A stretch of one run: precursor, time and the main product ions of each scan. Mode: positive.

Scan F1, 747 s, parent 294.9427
masses = [158.967, 90.981, 281.115, 119.050, 253.103, 153.083]
heights = [100, 39, 32, 30, 29, 15]

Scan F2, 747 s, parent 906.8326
masses = [430.918, 566.893, 226.953, 498.908, 362.928, 431.920, 242.930, 158.965, 270.974, 826.312]
heights = [100, 53, 52, 48, 46, 18, 14, 11, 11, 11]

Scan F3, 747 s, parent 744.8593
masses = [226.955, 472.905, 336.928, 430.926, 473.922, 265.963, 404.917, 498.935, 469.934, 383.033]
heights = [100, 53, 52, 45, 45, 38, 38, 35, 34, 33]

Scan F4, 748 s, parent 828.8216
masses = [226.953, 430.921, 336.928, 422.881, 609.891, 352.898, 378.954, 135.010, 315.947, 692.823]
heights = [100, 91, 59, 56, 41, 39, 39, 34, 34, 33]

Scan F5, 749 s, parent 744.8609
masses = [430.920, 336.928, 226.956, 265.963, 362.939, 474.942, 270.982, 401.944, 469.929, 540.904]
heights = [100, 99, 85, 72, 72, 66, 53, 51, 46, 45]

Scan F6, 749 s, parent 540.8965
masses = [200.955, 135.004, 158.968, 193.087, 226.955, 129.992, 370.268, 230.935, 197.081, 199.974]
heights = [100, 38, 24, 22, 18, 18, 17, 16, 16, 16]

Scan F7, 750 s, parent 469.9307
masses = [129.989, 200.955, 357.091, 199.140, 123.047, 265.962, 161.889, 171.097, 209.082, 467.518]
heights = [100, 49, 28, 28, 27, 24, 23, 23, 23, 22]

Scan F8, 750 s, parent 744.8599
masses = [226.955, 472.903, 540.897, 608.872, 404.916, 336.927, 362.933, 265.967, 333.955, 430.923]
heights = [100, 84, 64, 62, 59, 50, 48, 47, 39, 32]

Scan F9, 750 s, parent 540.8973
masses = [200.957, 129.989, 135.002, 226.953, 402.846, 163.076, 538.607, 197.976, 520.602, 268.307]
heights = [100, 54, 37, 19, 19, 18, 18, 17, 17, 17]

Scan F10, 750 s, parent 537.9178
masses = [200.954, 129.988, 226.954, 535.324, 158.968, 265.966, 309.142, 249.161, 255.293, 517.359]
heights = [100, 60, 45, 38, 32, 24, 24, 22, 20, 19]

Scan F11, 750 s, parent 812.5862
masses = [150.130, 226.954, 404.924, 158.965, 430.916, 336.933, 472.910, 265.967, 294.948, 401.944]
heights = [100, 82, 35, 33, 30, 26, 24, 23, 21, 17]

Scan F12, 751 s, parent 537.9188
masses = [200.955, 129.990, 265.967, 468.892, 197.978, 226.253, 506.408, 219.957, 302.866, 135.115]
heights = [100, 46, 36, 25, 22, 22, 22, 21, 20, 20]

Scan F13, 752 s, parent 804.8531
masses = [226.954, 430.918, 566.887, 431.918, 430.959, 226.980, 489.286, 420.835, 294.950, 489.251]
heights = [100, 58, 40, 36, 33, 32, 30, 30, 28, 27]

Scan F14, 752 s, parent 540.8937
masses = [200.955, 158.967, 135.002, 129.988, 439.511, 226.955, 349.192, 191.106, 202.992, 270.985]
heights = [100, 36, 35, 30, 29, 25, 20, 18, 16, 16]

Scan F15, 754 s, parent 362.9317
masses = [158.965, 226.955, 90.978, 296.191, 281.078, 240.066, 232.058, 361.221, 325.140, 159.902]
heights = [100, 34, 30, 22, 20, 18, 15, 11, 11, 11]

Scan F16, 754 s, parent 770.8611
masses = [226.954, 362.932, 430.921, 158.965, 431.924, 294.939, 401.965, 566.919, 159.965, 265.969]
heights = [100, 48, 33, 15, 11, 10, 7, 7, 7, 7]

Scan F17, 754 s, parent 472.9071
masses = [200.954, 197.977, 226.948, 158.965, 129.998, 235.127, 162.941, 341.110, 175.960, 200.074]
heights = [100, 76, 51, 48, 45, 43, 42, 41, 39, 36]

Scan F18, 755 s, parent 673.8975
masses = [226.953, 265.967, 200.955, 158.965, 336.929, 401.943, 546.870, 404.936, 362.926, 223.165]
heights = [100, 97, 76, 45, 42, 27, 27, 26, 26, 24]

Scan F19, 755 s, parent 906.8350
masses = [430.917, 498.909, 566.896, 362.930, 226.955, 158.964, 294.940, 432.922, 567.896, 146.115]
heights = [100, 84, 60, 60, 58, 51, 29, 26, 25, 23]

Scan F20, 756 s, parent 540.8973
masses = [200.955, 538.607, 135.005, 226.951, 270.981, 215.108, 282.328, 166.063, 383.898, 538.303]
heights = [100, 31, 20, 17, 13, 11, 11, 10, 10, 10]

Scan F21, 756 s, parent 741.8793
masses = [226.952, 265.965, 336.932, 200.952, 294.945, 430.915, 472.902, 404.920, 158.966, 310.944]
heights = [100, 53, 38, 35, 33, 30, 25, 21, 20, 18]

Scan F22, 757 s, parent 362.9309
masses = [158.966, 226.959, 90.977, 232.064, 240.054, 159.968, 148.111, 230.053, 224.174, 231.059]
heights = [100, 38, 33, 22, 22, 19, 18, 18, 16, 14]

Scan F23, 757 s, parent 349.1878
masses = [349.188, 236.031, 129.987, 264.060, 165.151, 150.126, 231.050, 345.768]
heights = [100, 70, 56, 55, 54, 31, 24, 19]

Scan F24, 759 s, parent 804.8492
masses = [226.951, 362.932, 158.966, 294.940, 336.918, 382.320, 599.190, 570.850, 227.958, 265.966]
heights = [100, 51, 50, 33, 32, 31, 30, 26, 24, 23]

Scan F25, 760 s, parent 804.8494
masses = [226.954, 430.917, 362.930, 227.961, 200.959, 498.894, 158.966, 265.963, 624.825, 381.302]
heights = [100, 92, 66, 62, 39, 39, 33, 32, 30, 24]

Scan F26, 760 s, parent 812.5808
masses = [150.129, 265.967, 226.954, 404.920, 336.932, 200.956, 270.981, 472.908, 498.903, 158.966]
heights = [100, 41, 40, 32, 25, 21, 21, 19, 19, 17]

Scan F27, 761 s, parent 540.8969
masses = [200.955, 129.991, 135.005, 538.593, 265.970, 226.954, 270.976, 158.965, 179.107, 221.979]
heights = [100, 52, 48, 41, 32, 32, 29, 25, 19, 19]

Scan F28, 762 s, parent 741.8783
masses = [226.952, 200.952, 336.932, 265.968, 401.940, 242.926, 294.945, 270.994, 530.519, 502.872]
heights = [100, 81, 71, 60, 37, 27, 27, 24, 23, 23]

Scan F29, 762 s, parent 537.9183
masses = [200.955, 226.956, 129.987, 158.967, 197.977, 313.874, 283.321, 268.940, 284.284, 289.963]
heights = [100, 42, 38, 27, 23, 19, 17, 17, 17, 16]

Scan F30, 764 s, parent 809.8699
masses = [150.129, 265.969, 226.954, 336.931, 404.921, 472.900, 158.962, 362.933, 401.934, 379.911]
heights = [100, 91, 83, 60, 35, 31, 29, 27, 27, 21]
